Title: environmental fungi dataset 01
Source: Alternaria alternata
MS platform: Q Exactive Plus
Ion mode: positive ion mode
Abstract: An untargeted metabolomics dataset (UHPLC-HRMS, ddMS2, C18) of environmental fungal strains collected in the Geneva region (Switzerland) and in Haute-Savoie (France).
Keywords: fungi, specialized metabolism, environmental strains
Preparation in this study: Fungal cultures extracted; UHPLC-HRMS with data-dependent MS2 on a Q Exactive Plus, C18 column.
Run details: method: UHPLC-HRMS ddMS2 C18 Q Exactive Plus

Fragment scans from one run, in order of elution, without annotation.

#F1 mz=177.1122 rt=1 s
Intense (above 30% of base peak)	61.029, 89.060, 149.024
Moderate (10-30%)	167.056
Faint (below 10%)	121.029, 169.035

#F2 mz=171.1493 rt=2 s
Intense (above 30% of base peak)	72.045, 89.072, 171.149
Moderate (10-30%)	83.086
Faint (below 10%)	55.055, 69.071

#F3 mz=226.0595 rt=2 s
Intense (above 30% of base peak)	226.063
Moderate (10-30%)	212.011
Faint (below 10%)	91.058, 150.839, 171.873, 195.979, 210.014, 210.033

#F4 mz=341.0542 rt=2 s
Intense (above 30% of base peak)	73.048, 91.058, 285.010, 341.055
Moderate (10-30%)	268.979
Faint (below 10%)	269.015, 299.065

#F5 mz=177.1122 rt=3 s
Intense (above 30% of base peak)	61.029, 89.060, 149.024
Moderate (10-30%)	167.056
Faint (below 10%)	121.029, 169.035

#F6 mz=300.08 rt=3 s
Intense (above 30% of base peak)	91.058, 269.997, 286.029
Moderate (10-30%)	66.940, 73.048, 268.998, 284.051
Faint (below 10%)	61.942, 92.057, 93.055, 227.041, 228.042, 267.999, 282.053, 285.027

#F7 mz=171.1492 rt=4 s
Intense (above 30% of base peak)	72.045, 89.072, 171.149
Moderate (10-30%)	55.055, 83.086
Faint (below 10%)	69.071

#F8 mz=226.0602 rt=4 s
Intense (above 30% of base peak)	212.010, 226.063
Faint (below 10%)	71.985, 91.058, 145.015, 210.012, 210.033, 213.019

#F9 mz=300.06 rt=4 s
Intense (above 30% of base peak)	91.058, 269.997, 284.052, 286.028, 300.061
Moderate (10-30%)	73.048, 226.044, 268.997
Faint (below 10%)	59.022, 74.047, 216.833, 228.042, 267.999

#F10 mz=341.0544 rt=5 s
Intense (above 30% of base peak)	73.048, 91.058, 285.010, 341.055
Moderate (10-30%)	268.979
Faint (below 10%)	269.016, 303.021, 324.988

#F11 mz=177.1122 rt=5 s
Intense (above 30% of base peak)	61.029, 89.060, 149.024
Moderate (10-30%)	167.055
Faint (below 10%)	169.035

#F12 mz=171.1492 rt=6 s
Intense (above 30% of base peak)	72.045, 89.072, 171.149
Moderate (10-30%)	55.055, 83.086
Faint (below 10%)	69.071, 82.946

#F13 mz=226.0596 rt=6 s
Intense (above 30% of base peak)	226.063
Moderate (10-30%)	212.010
Faint (below 10%)	210.030

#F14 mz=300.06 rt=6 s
Intense (above 30% of base peak)	91.058, 269.998, 284.051, 286.028, 300.061
Moderate (10-30%)	73.048, 93.055, 267.998, 268.998
Faint (below 10%)	74.047, 92.057, 201.950, 226.043, 277.946, 279.149, 282.052, 285.030

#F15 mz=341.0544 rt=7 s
Intense (above 30% of base peak)	73.048, 91.058, 341.054
Moderate (10-30%)	65.963, 268.978, 285.010
Faint (below 10%)	65.967, 299.062, 303.021, 324.987

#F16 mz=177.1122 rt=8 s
Intense (above 30% of base peak)	61.029, 89.060, 149.024
Moderate (10-30%)	167.056
Faint (below 10%)	66.938, 149.045, 169.035

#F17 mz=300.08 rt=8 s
Intense (above 30% of base peak)	65.955, 73.048, 91.058, 269.997, 284.051, 286.029
Moderate (10-30%)	92.057, 93.055, 267.999, 268.997
Faint (below 10%)	74.047, 125.901, 227.040, 228.042, 271.978, 282.052

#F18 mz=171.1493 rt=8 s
Intense (above 30% of base peak)	72.045, 89.072, 171.149
Moderate (10-30%)	83.086
Faint (below 10%)	55.055, 69.071

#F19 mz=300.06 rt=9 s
Intense (above 30% of base peak)	73.048, 91.058, 269.997, 284.050, 286.028, 300.062
Moderate (10-30%)	228.042, 268.997
Faint (below 10%)	54.022, 74.047, 92.057, 93.055, 226.043, 227.040, 229.001, 268.000

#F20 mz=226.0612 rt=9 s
Intense (above 30% of base peak)	226.063
Moderate (10-30%)	212.010
Faint (below 10%)	91.058, 146.884, 210.030, 210.771, 211.010, 224.139

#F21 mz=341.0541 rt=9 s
Intense (above 30% of base peak)	73.048, 91.058, 285.010, 341.054
Moderate (10-30%)	268.980

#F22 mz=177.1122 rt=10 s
Intense (above 30% of base peak)	61.029, 89.060, 149.024
Moderate (10-30%)	167.055
Faint (below 10%)	66.938, 121.029, 169.035

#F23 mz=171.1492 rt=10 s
Intense (above 30% of base peak)	72.045, 89.072, 171.149
Moderate (10-30%)	55.055, 83.086
Faint (below 10%)	69.071

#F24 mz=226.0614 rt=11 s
Intense (above 30% of base peak)	212.009, 226.063
Faint (below 10%)	74.047, 120.056, 210.032

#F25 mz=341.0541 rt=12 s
Intense (above 30% of base peak)	73.048, 91.058, 341.055
Moderate (10-30%)	65.963, 268.979, 285.010
Faint (below 10%)	65.967, 269.012, 303.020, 324.989

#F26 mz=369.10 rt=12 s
Intense (above 30% of base peak)	299.062
Moderate (10-30%)	91.058, 266.999, 281.052, 283.031
Faint (below 10%)	73.048, 167.056, 225.044

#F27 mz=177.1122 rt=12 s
Intense (above 30% of base peak)	61.029, 89.060, 149.024
Moderate (10-30%)	167.056
Faint (below 10%)	66.938, 121.029, 149.045, 169.035

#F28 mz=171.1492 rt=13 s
Intense (above 30% of base peak)	72.045, 89.072, 171.149
Moderate (10-30%)	53.940, 55.055, 83.086, 119.019
Faint (below 10%)	69.071, 101.009, 112.967, 126.956, 147.969

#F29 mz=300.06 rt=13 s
Intense (above 30% of base peak)	269.996, 286.029, 300.062
Moderate (10-30%)	73.048, 91.058, 284.053
Faint (below 10%)	59.896, 70.092, 92.057, 93.055, 163.077, 208.884, 226.044, 228.043, 253.880, 268.000, 276.873, 282.052

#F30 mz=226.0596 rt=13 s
Intense (above 30% of base peak)	226.063
Moderate (10-30%)	157.974, 202.973, 210.030, 210.922, 212.008, 220.906
Faint (below 10%)	134.958, 210.011

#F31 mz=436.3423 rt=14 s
Intense (above 30% of base peak)	149.024
Moderate (10-30%)	71.086, 279.160, 391.284
Faint (below 10%)	52.934, 57.071, 113.133, 167.034, 383.991

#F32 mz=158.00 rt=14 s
Intense (above 30% of base peak)	97.008, 112.087, 125.003
Moderate (10-30%)	70.066, 78.998, 106.992
Faint (below 10%)	139.018, 158.003

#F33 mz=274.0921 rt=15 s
Intense (above 30% of base peak)	84.045, 97.029, 130.050, 226.071, 238.071, 256.082
Moderate (10-30%)	109.029, 114.055, 142.050, 164.071, 192.066, 274.092
Faint (below 10%)	68.050, 69.034, 70.066, 81.034, 126.055, 127.039, 154.050, 210.076

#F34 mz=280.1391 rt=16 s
Intense (above 30% of base peak)	244.118, 262.129
Moderate (10-30%)	72.082, 84.081, 118.087, 216.123
Faint (below 10%)	69.034, 70.066, 85.029, 87.032, 97.029, 130.087, 198.112, 234.134, 280.139

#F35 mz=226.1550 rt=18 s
Intense (above 30% of base peak)	125.071, 209.129, 226.155
Moderate (10-30%)	70.066, 84.081
Faint (below 10%)	112.076, 154.074, 181.134

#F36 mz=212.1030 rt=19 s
Intense (above 30% of base peak)	125.071, 195.077, 212.104
Faint (below 10%)	70.066, 153.066, 166.098

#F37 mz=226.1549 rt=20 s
Intense (above 30% of base peak)	125.071, 209.128, 226.155
Moderate (10-30%)	70.066, 84.081
Faint (below 10%)	154.074, 181.133

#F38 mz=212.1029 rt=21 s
Intense (above 30% of base peak)	125.071, 195.077, 212.103
Moderate (10-30%)	70.066, 166.098
Faint (below 10%)	72.082, 138.103, 153.066

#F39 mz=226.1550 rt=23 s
Intense (above 30% of base peak)	125.071, 209.129, 226.155
Moderate (10-30%)	70.066, 84.081
Faint (below 10%)	154.074, 181.134

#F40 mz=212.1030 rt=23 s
Intense (above 30% of base peak)	72.082, 107.050, 125.071, 166.098, 195.077, 212.103
Moderate (10-30%)	70.066, 84.081, 112.113, 136.076, 146.165
Faint (below 10%)	58.066, 71.014, 91.055, 119.049, 120.081, 129.139, 138.103, 148.076, 153.066, 184.108
